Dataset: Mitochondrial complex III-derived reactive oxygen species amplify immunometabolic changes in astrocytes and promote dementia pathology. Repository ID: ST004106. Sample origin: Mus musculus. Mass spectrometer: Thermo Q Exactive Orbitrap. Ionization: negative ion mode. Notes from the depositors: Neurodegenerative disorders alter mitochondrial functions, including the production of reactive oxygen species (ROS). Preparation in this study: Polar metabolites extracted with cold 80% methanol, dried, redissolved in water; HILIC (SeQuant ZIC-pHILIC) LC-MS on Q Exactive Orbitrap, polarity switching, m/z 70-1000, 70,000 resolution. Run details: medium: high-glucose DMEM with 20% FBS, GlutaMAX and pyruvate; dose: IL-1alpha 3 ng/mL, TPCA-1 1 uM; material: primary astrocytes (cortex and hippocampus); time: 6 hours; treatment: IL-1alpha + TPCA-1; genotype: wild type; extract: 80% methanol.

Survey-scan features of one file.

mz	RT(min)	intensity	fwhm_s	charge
377.156	6.86	7.6e4	11	-
197.007	6.86	4.5e4	11	-
257.015	6.86	4.3e4	7	-
170.997	6.86	3.3e4	55	-
168.999	6.88	5.7e4	15	-
130.081	6.90	1.7e5	11	-
130.051	6.90	1.1e5	15	-
130.077	6.90	7.7e4	15	-
208.934	6.90	7.6e4	27	-
240.085	6.90	4.2e4	7	-
250.052	6.90	3.7e4	30	-
287.053	6.90	2.8e4	26	-
172.830	6.90	2.8e4	40	-
130.079	6.92	9.0e4	13	-
136.048	6.92	2.9e4	149	-
251.014	6.92	2.7e4	12	-
194.906	6.94	9.2e4	78	-
158.118	6.94	7.9e4	13	-
248.054	6.94	7.8e4	29	-
110.976	6.94	5.6e4	13	-
143.046	6.94	4.4e4	13	-
202.108	6.94	4.0e4	12	-
193.072	6.94	3.3e4	81	-
275.073	6.94	2.6e4	7	-
86.987	6.94	2.6e4	17	-
310.054	6.94	2.6e4	10	-
283.164	6.96	2.2e5	13	1
343.172	6.96	2.1e5	10	1
189.034	6.96	1.6e5	11	-
160.061	6.96	1.5e5	12	-
134.008	6.96	8.5e4	13	-
121.944	6.96	7.3e4	24	-
226.075	6.96	7.2e4	13	-
213.093	6.96	7.0e4	15	-
485.183	6.96	6.1e4	12	1
507.177	6.96	3.4e4	8	-
210.931	6.96	2.9e4	22	-
92.928	6.96	2.8e4	7	-
180.033	6.96	2.8e4	13	-
344.132	6.96	2.7e4	10	-
